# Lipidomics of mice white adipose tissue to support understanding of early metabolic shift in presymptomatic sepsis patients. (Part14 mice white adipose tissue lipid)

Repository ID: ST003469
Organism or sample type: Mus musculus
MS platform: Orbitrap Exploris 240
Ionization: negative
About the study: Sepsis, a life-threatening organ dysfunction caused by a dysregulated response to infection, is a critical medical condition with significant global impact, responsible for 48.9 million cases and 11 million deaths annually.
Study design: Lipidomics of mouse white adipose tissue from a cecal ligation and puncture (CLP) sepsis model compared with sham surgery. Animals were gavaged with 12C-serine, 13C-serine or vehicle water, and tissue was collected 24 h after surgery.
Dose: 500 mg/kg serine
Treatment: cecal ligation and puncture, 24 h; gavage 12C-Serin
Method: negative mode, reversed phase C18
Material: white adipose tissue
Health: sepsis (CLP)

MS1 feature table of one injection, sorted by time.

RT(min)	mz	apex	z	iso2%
20.99	782.830	1.4e5	-	-
21.00	371.901	6.2e5	-	-
21.00	439.888	4.4e5	-	-
21.00	643.850	3.1e5	-	-
21.00	578.869	2.8e5	-	-
21.00	711.837	2.6e5	-	-
21.00	575.863	2.5e5	-	-
21.00	847.811	1.7e5	-	-
21.00	488.828	1.7e5	-	-
21.00	906.840	1.7e5	-	-
21.01	235.926	1.0e6	1	-
21.01	498.915	3.2e5	1	19
21.01	770.865	2.3e5	1	26
21.01	922.816	2.0e5	-	-
21.01	779.825	2.0e5	-	-
21.01	838.853	1.7e5	-	-
21.01	420.841	1.6e5	-	-
21.02	588.897	1.3e6	1	4
21.02	452.923	1.2e6	1	3
21.02	520.910	1.1e6	1	-
21.02	362.941	1.1e6	1	13
21.02	202.079	9.1e5	1	-
21.02	656.885	6.7e5	1	8
21.02	724.872	6.4e5	1	-
21.02	604.871	4.6e5	-	-
21.02	566.903	4.1e5	1	14
21.02	536.884	4.0e5	-	-
21.02	792.859	4.0e5	1	-
21.02	672.858	3.7e5	-	-
21.02	634.890	3.6e5	1	16
21.02	854.828	3.3e5	1	-
21.02	860.848	3.1e5	-	-
21.02	702.877	3.1e5	1	22
21.02	808.834	3.0e5	1	26
21.02	343.994	2.3e5	-	-
21.02	876.821	2.2e5	-	-
21.02	928.835	1.9e5	-	-
21.02	944.809	1.5e5	1	-
21.03	384.935	1.2e6	1	-
21.03	226.966	8.5e5	1	17
21.03	294.953	8.4e5	-	-
21.03	582.880	5.4e5	1	-
21.03	650.867	5.2e5	1	-
21.03	718.854	3.8e5	1	-
21.03	430.928	3.4e5	1	18
21.03	786.841	3.4e5	1	12
21.03	468.897	3.2e5	-	-
21.03	740.846	3.1e5	-	-
21.03	203.087	3.0e5	-	-
21.03	734.828	1.8e5	-	-
21.03	870.803	1.7e5	1	32
21.03	400.909	1.5e5	-	-
21.03	296.951	1.4e5	-	-
21.03	730.822	1.4e5	-	-
21.04	514.893	5.1e5	-	-
21.04	446.905	4.1e5	-	-
21.04	254.917	1.7e5	-	-
21.04	802.816	1.7e5	-	-
21.04	990.803	1.5e5	-	-
21.05	378.918	6.2e5	-	-
21.06	560.886	1.7e5	-	-
21.06	780.824	1.5e5	-	-
21.07	666.841	1.7e5	-	-
21.07	598.854	1.6e5	-	-
21.07	628.873	1.6e5	-	-
21.10	310.931	4.1e5	-	-
21.11	712.838	1.6e5	-	-
21.12	644.850	1.9e5	-	-
21.17	242.943	5.8e5	-	-
21.17	508.876	2.8e5	-	-
21.19	576.863	2.3e5	-	-
21.20	424.911	1.6e5	-	-
21.21	554.869	1.4e5	1	20
21.22	440.889	4.0e5	-	-
21.26	638.833	2.0e5	1	-
21.82	249.978	8.1e5	1	-
21.82	352.853	3.2e5	-	-
21.82	231.931	3.1e5	-	-
21.82	361.889	2.2e5	-	-
21.82	304.870	2.1e5	-	-
21.82	241.946	2.1e5	-	-
21.82	205.988	1.4e5	-	-
